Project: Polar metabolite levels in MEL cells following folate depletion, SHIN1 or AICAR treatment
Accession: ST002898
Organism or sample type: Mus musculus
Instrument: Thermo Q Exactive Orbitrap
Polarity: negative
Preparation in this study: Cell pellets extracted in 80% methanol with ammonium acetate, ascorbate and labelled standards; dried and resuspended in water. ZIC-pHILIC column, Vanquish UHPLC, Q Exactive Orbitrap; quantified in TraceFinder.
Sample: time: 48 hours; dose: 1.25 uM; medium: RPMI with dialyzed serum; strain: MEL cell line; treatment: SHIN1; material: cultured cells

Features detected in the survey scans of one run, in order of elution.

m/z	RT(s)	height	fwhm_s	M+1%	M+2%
146.009	656	3.7e5	11	-	-
289.033	656	2.4e5	9	-	-
76.012	659	3.8e5	11	-	-
385.026	659	3.5e5	27	-	-
504.958	659	1.8e5	9	-	-
239.003	659	1.6e5	7	-	-
134.988	661	9.1e5	7	-	-
135.022	661	8.3e5	11	-	-
118.014	661	3.8e5	11	-	-
206.935	661	2.4e5	9	-	-
515.052	662	1.3e5	11	8	-
103.003	663	7.9e5	30	-	-
307.047	663	7.3e5	25	-	-
379.032	663	4.5e5	32	-	-
86.001	663	4.3e5	16	-	-
74.001	663	2.3e5	21	-	-
616.996	663	2.1e5	9	-	-
534.969	666	7.3e5	18	-	-
452.982	666	6.7e5	16	-	-
135.019	666	6.2e5	11	-	-
78.959	666	4.2e5	14	-	-
713.506	666	1.8e5	27	-	-
506.026	666	1.3e5	11	-	-
374.036	668	7.5e5	16	-	-
282.020	668	7.4e5	14	-	-
145.014	668	6.0e5	32	-	-
437.005	668	4.8e5	21	-	-
244.961	668	4.4e5	21	-	-
545.967	668	2.5e5	9	-	-
207.094	668	2.0e5	14	-	-
91.720	668	1.1e5	9	-	-
71.014	670	3.6e5	23	-	-
516.973	670	3.2e5	8	39	-
363.001	670	1.8e5	9	-	-
229.011	670	1.1e5	9	-	-
228.984	672	4.7e5	32	-	-
391.031	672	4.5e5	7	-	-
74.025	672	3.2e5	14	-	-
211.001	672	2.9e5	16	-	-
516.999	672	1.6e5	7	-	-
157.012	675	8.8e5	48	-	-
364.082	675	7.7e5	11	-	-
402.995	675	7.5e5	16	-	-
175.036	675	3.5e5	9	-	-
135.047	675	3.3e5	9	-	-
338.072	675	3.1e5	11	-	-
189.051	675	2.7e5	11	-	-
114.056	675	2.1e5	174	-	-
103.051	677	5.3e5	11	-	-
95.980	677	3.5e5	369	-	-
306.046	677	3.1e5	11	-	-
321.027	677	2.4e5	21	-	-
96.977	679	2.9e5	34	-	-
105.757	679	2.5e5	34	-	-
507.103	679	2.1e5	11	27	-
306.076	679	1.9e5	21	-	-
279.052	682	5.5e5	48	-	-
350.041	682	4.7e5	39	-	-
742.070	682	4.4e5	9	-	-
426.031	682	4.3e5	23	-	-
467.044	682	3.5e5	11	-	-
161.026	682	3.1e5	32	-	-
422.984	682	3.0e5	14	-	-
113.024	682	2.7e5	64	-	-
185.009	682	2.5e5	60	-	-
309.506	682	2.2e5	9	-	-
309.992	682	1.9e5	23	-	-
278.056	682	1.6e5	25	-	-
489.026	682	8.6e4	9	-	-
373.100	684	7.1e5	11	-	-
310.988	684	4.9e5	37	-	-
429.087	684	1.3e5	9	-	-
229.999	684	1.1e5	11	-	-
439.023	684	1.1e5	9	-	-
185.020	684	1.0e5	21	-	-
111.020	684	1.0e5	11	-	-
88.988	686	8.5e5	14	-	-
400.993	686	3.9e5	14	-	-
243.014	686	2.7e5	9	-	-
459.000	686	2.5e5	30	-	-
394.011	686	2.2e5	9	-	-
121.040	686	1.5e5	74	-	-
154.998	686	1.3e5	9	-	-
206.030	686	1.2e5	18	-	-
98.025	686	1.2e5	60	-	-
399.996	686	1.0e5	11	-	-
414.989	688	1.7e5	14	-	-
130.051	688	1.1e5	242	-	-
380.015	688	1.1e5	11	-	-
248.983	688	1.0e5	11	-	-
119.003	691	1.9e5	9	-	-
201.004	691	6.6e4	18	-	-
368.976	693	3.1e5	14	-	-
245.993	693	2.7e5	11	-	-
262.025	693	1.9e5	14	-	-
280.960	693	1.3e5	11	-	-
135.047	693	1.3e5	9	-	-
667.024	693	1.3e5	16	-	-
140.980	693	1.2e5	11	-	-
217.994	693	1.1e5	14	-	-
291.016	693	8.5e4	9	-	-
358.938	693	7.5e4	9	-	-
263.021	695	7.5e5	14	-	-
535.083	695	7.2e5	14	36	-
119.001	695	2.9e5	11	-	-
149.009	695	1.9e5	21	-	-
170.009	695	1.8e5	21	-	-
356.387	695	1.8e5	14	-	-
365.017	695	1.7e5	21	-	-
235.046	695	1.6e5	18	-	-
365.033	695	1.6e5	30	-	-
402.011	695	1.5e5	16	-	-
371.538	695	1.4e5	11	-	-
550.097	695	1.3e5	18	-	-
289.067	695	1.0e5	14	-	-
744.085	695	9.0e4	11	-	-
243.062	695	8.9e4	18	-	-
172.985	695	6.4e4	11	-	-
437.006	695	6.3e4	9	-	-
239.003	698	4.5e5	37	-	-
352.041	698	2.5e5	37	-	-
435.082	698	1.4e5	16	-	-
293.049	698	1.2e5	18	-	-
219.014	698	1.1e5	21	-	-
299.051	698	9.1e4	11	-	-
281.248	698	8.9e4	86	-	-
306.046	698	8.1e4	34	-	-
178.982	698	7.1e4	9	-	-
445.004	698	5.6e4	9	-	-
395.027	700	3.1e5	16	-	-
452.048	700	2.7e5	12	-	-
359.073	700	2.2e5	14	-	-
238.007	700	1.3e5	14	-	-
643.118	702	3.8e5	14	30	15
168.981	702	3.0e5	14	-	-
164.056	702	2.5e5	41	-	-
166.054	702	2.3e5	382	-	-
96.977	702	2.2e5	18	-	-
174.988	702	1.8e5	12	-	-
388.965	702	1.7e5	18	-	-
318.083	702	1.5e5	30	-	-
316.981	702	9.1e4	12	-	-
179.019	702	8.8e4	25	-	-
132.030	702	8.4e4	34	-	-
194.996	702	7.5e4	9	-	-
394.031	702	7.1e4	9	-	-
451.052	702	6.9e4	9	-	-
317.062	702	6.6e4	16	-	-
544.077	702	6.1e4	14	-	-
103.999	702	6.1e4	18	-	-
205.035	705	6.3e5	12	11	-
552.064	705	3.7e5	12	-	-
297.036	705	3.1e5	14	-	-
321.054	705	3.1e5	12	24	-
187.025	705	2.8e5	14	-	-
288.083	705	2.3e5	16	-	-
154.998	705	2.0e5	169	-	-
404.027	705	1.4e5	14	-	-
379.063	705	1.2e5	14	-	-
183.004	705	1.0e5	16	-	-
551.067	705	9.2e4	9	-	-
221.030	705	8.8e4	12	-	-
534.075	705	8.3e4	9	-	-
330.046	705	7.9e4	16	-	-
189.004	705	7.8e4	25	-	-
420.023	705	7.7e4	12	-	-
159.030	705	7.2e4	18	-	-
135.971	705	6.8e4	21	-	-
337.041	707	7.2e5	16	14	-
425.038	707	5.2e5	9	-	-
267.035	707	4.4e5	16	-	-
348.057	707	3.6e5	16	-	-
378.012	707	3.3e5	9	-	-
144.030	707	2.3e5	14	-	-
303.999	707	2.2e5	12	-	-
377.014	707	1.7e5	12	-	-
174.004	707	1.4e5	14	-	-
424.041	707	1.3e5	9	-	-
123.056	707	1.2e5	12	-	-
143.035	707	1.2e5	14	-	-
160.025	707	1.1e5	14	-	-
234.025	707	1.0e5	12	-	-
288.072	707	9.5e4	16	-	-
128.983	707	9.1e4	18	-	-
141.067	707	9.1e4	14	-	-
159.077	707	8.0e4	12	-	-
170.993	707	7.4e4	16	-	-
100.040	707	6.4e4	18	-	-
288.036	707	5.8e4	21	-	-
78.959	709	7.0e5	11	-	-
390.981	709	5.1e5	11	15	-
312.007	709	4.8e5	14	-	-
188.020	709	3.2e5	18	-	-
279.035	709	3.2e5	16	-	-
316.031	709	2.4e5	16	14	-
332.062	709	2.1e5	16	-	-
142.014	709	1.8e5	18	-	-
275.052	709	1.7e5	16	-	-
244.952	709	1.6e5	11	-	-
389.985	709	1.3e5	11	-	-
126.019	709	1.3e5	25	-	-
243.472	709	1.3e5	14	-	-
371.997	709	9.2e4	9	-	-
353.053	709	9.1e4	14	-	-
363.020	709	8.7e4	41	-	-
116.035	709	7.6e4	48	-	-
102.019	709	7.3e4	23	-	-
148.964	709	6.3e4	9	-	-
111.056	709	6.2e4	14	-	-
487.951	709	6.1e4	9	-	-
233.030	709	6.0e4	16	-	-
231.062	709	6.0e4	12	-	-
282.993	709	5.7e4	9	-	-
377.036	709	5.5e4	11	-	-
307.011	711	8.8e5	11	11	-
72.993	711	6.5e5	11	-	-
162.004	711	4.5e5	11	-	-
147.030	711	2.9e5	72	-	-
306.015	711	2.0e5	11	-	-
465.982	711	2.0e5	16	-	-
434.038	711	1.8e5	16	-	-
255.233	711	1.6e5	213	-	-
329.986	711	1.4e5	9	-	-
371.089	711	1.3e5	9	-	-
100.988	711	1.2e5	14	-	-
256.970	711	1.2e5	11	-	-
86.025	711	1.1e5	18	-	-
277.000	711	1.0e5	7	-	-
333.057	711	1.0e5	18	-	-
200.020	711	5.8e4	18	-	-
233.011	714	8.3e5	16	7	-
128.968	714	4.9e5	9	10	17
232.014	714	2.1e5	16	-	-
269.014	714	1.5e5	21	-	-
293.955	714	1.4e5	9	-	-
743.189	714	1.3e5	16	-	-
88.992	714	1.2e5	11	-	-
300.913	714	1.2e5	9	-	-
338.966	714	1.2e5	16	-	-
202.941	714	1.0e5	16	-	-
131.998	714	1.0e5	14	-	-
380.543	714	8.2e4	14	-	-
275.088	714	7.7e4	11	-	-
340.982	714	7.6e4	9	-	-
114.984	714	7.5e4	14	-	-
235.026	714	6.1e4	16	-	-
110.970	716	4.4e5	14	-	-
221.938	716	3.9e5	9	-	-
132.995	716	3.8e5	14	-	-
236.041	716	3.8e5	28	-	-
200.965	716	3.4e5	16	-	-
376.894	716	2.4e5	11	-	-
144.945	716	2.2e5	14	-	-
334.022	716	1.9e5	14	-	-
204.979	716	1.9e5	11	-	-
299.916	716	1.7e5	11	23	-
304.060	716	1.6e5	16	-	-
301.020	716	1.5e5	21	-	-
272.088	716	1.3e5	16	-	-
186.965	716	1.3e5	14	-	-
272.935	716	1.2e5	16	-	-
200.952	716	1.2e5	11	-	-
230.537	716	9.6e4	16	-	-
322.971	716	8.6e4	18	-	-
266.981	716	8.0e4	9	-	-
149.954	716	7.4e4	9	-	-
331.030	716	7.2e4	21	-	-
293.533	716	7.2e4	14	-	-
639.136	716	7.1e4	11	-	-
282.957	716	5.7e4	14	-	-
308.072	718	9.1e5	16	20	-
209.976	718	8.9e5	16	-	-
633.129	718	7.6e5	16	23	12
269.942	718	4.5e5	16	-	-
588.075	718	2.7e5	16	24	-
290.946	718	2.3e5	16	-	-
138.987	718	1.9e5	16	-	-
462.082	718	1.7e5	21	-	-
271.938	718	1.6e5	16	-	-
308.978	718	1.6e5	30	-	-
616.152	718	1.1e5	11	-	-
309.069	718	1.1e5	11	-	-
314.945	718	1.0e5	16	-	-
278.015	718	9.9e4	14	-	-
649.095	718	8.6e4	11	-	-
148.967	718	8.3e4	16	-	-
289.996	718	8.1e4	11	-	-
192.961	718	7.7e4	16	-	-
745.104	718	7.2e4	11	-	-
152.534	718	7.0e4	14	-	-
178.983	718	6.6e4	9	-	-
137.991	718	6.5e4	11	-	-
287.953	721	7.1e5	18	-	-
366.927	721	5.0e5	18	-	-
348.916	721	3.8e5	18	20	-
289.948	721	2.8e5	18	26	-
211.971	721	1.9e5	16	-	-
198.954	721	1.8e5	340	-	-
365.930	721	1.4e5	16	-	-
157.123	721	1.2e5	393	-	-
333.046	721	1.1e5	14	-	-
347.920	721	1.0e5	16	-	-
309.046	721	8.8e4	18	-	-
264.072	721	7.1e4	11	-	-
444.904	721	6.9e4	16	-	-
392.923	721	6.8e4	11	-	-
313.949	721	6.2e4	16	-	-
129.038	721	6.0e4	89	-	-
204.015	723	7.6e5	12	-	-
204.999	723	7.3e5	14	7	-
88.004	723	3.4e5	198	-	-
247.057	723	3.0e5	12	-	-
293.051	723	2.8e5	16	-	-
261.072	723	2.1e5	11	-	-
709.115	723	1.6e5	11	-	-
558.038	723	1.6e5	12	59	-
554.123	723	1.4e5	12	-	-
275.017	723	1.3e5	14	-	-
454.074	723	1.3e5	18	-	-
390.067	723	1.2e5	16	-	-
203.019	723	9.8e4	14	-	-
594.926	723	8.9e4	9	-	-
315.047	723	8.3e4	21	-	-
349.041	723	7.8e4	14	-	-
279.052	723	6.2e4	12	-	-
314.006	723	5.9e4	12	-	-
217.035	725	2.7e5	16	-	-
376.052	725	1.9e5	28	-	-
229.046	725	9.1e4	12	-	-
303.035	725	7.1e4	12	-	-
304.982	728	8.3e5	9	-	-
496.988	728	5.4e5	14	10	-
423.022	728	2.7e5	23	-	-
518.956	728	2.6e5	12	19	-
318.046	728	1.9e5	21	-	-
258.974	728	1.8e5	14	-	-
434.025	728	1.8e5	9	-	-
98.956	728	1.7e5	9	-	-
118.942	728	1.6e5	12	-	-
174.937	728	1.5e5	7	-	-
252.914	728	1.1e5	9	-	-
138.970	728	9.2e4	12	-	-
306.076	728	8.6e4	44	-	-
422.026	728	7.3e4	21	-	-
200.993	728	5.6e4	12	-	-
493.945	730	7.0e5	12	34	-
347.025	730	6.1e5	16	18	-
252.959	730	5.3e5	16	-	-
246.025	730	4.8e5	14	-	-
90.971	730	4.3e5	91	-	-
336.049	730	4.1e5	7	-	-
288.987	730	3.5e5	9	-	-
442.017	730	3.1e5	16	-	-
520.907	730	2.9e5	14	-	-
392.903	730	2.9e5	14	19	18
526.910	730	2.3e5	16	-	-
522.940	730	1.8e5	16	-	-
323.028	730	1.7e5	16	-	-
505.431	730	1.2e5	9	31	-
602.900	730	1.2e5	9	-	-
512.919	730	9.8e4	10	27	-
501.934	730	9.3e4	8	-	-
542.927	730	9.0e4	9	-	-
259.950	730	7.3e4	9	-	-
253.462	730	6.5e4	12	-	-
359.989	730	5.5e4	12	-	-
388.934	730	5.5e4	9	-	-
293.997	732	6.4e5	23	-	-
191.010	732	4.4e5	16	-	-
191.012	732	3.8e5	16	-	-
421.959	732	2.3e5	12	-	-
211.001	732	1.7e5	16	-	-
144.980	732	1.0e5	14	-	-
260.966	732	9.7e4	14	-	-
191.090	732	8.0e4	12	-	-
232.997	732	6.8e4	14	-	-
158.925	732	6.4e4	12	-	-
299.955	732	6.2e4	16	-	-
844.933	732	5.8e4	9	-	-
565.157	732	5.6e4	16	-	-
96.969	734	6.2e5	68	-	-
212.989	734	4.8e5	14	15	16
168.990	734	4.3e5	19	-	-
85.029	734	4.1e5	16	-	-
230.999	734	3.4e5	14	-	-
314.015	734	3.0e5	16	14	-
112.012	734	2.3e5	26	-	-
335.043	734	2.3e5	19	-	-
407.027	734	2.0e5	16	-	-
217.016	734	1.7e5	16	-	-
259.022	734	1.7e5	19	-	-
126.989	734	1.3e5	14	-	-
391.032	734	1.2e5	12	-	-
213.001	734	1.1e5	19	-	-
363.034	734	9.5e4	9	-	-
74.994	734	8.8e4	369	-	-
246.977	734	7.2e4	14	-	-
252.981	737	6.2e4	16	-	-
231.014	739	6.2e5	19	11	-
371.974	739	5.9e5	26	-	-
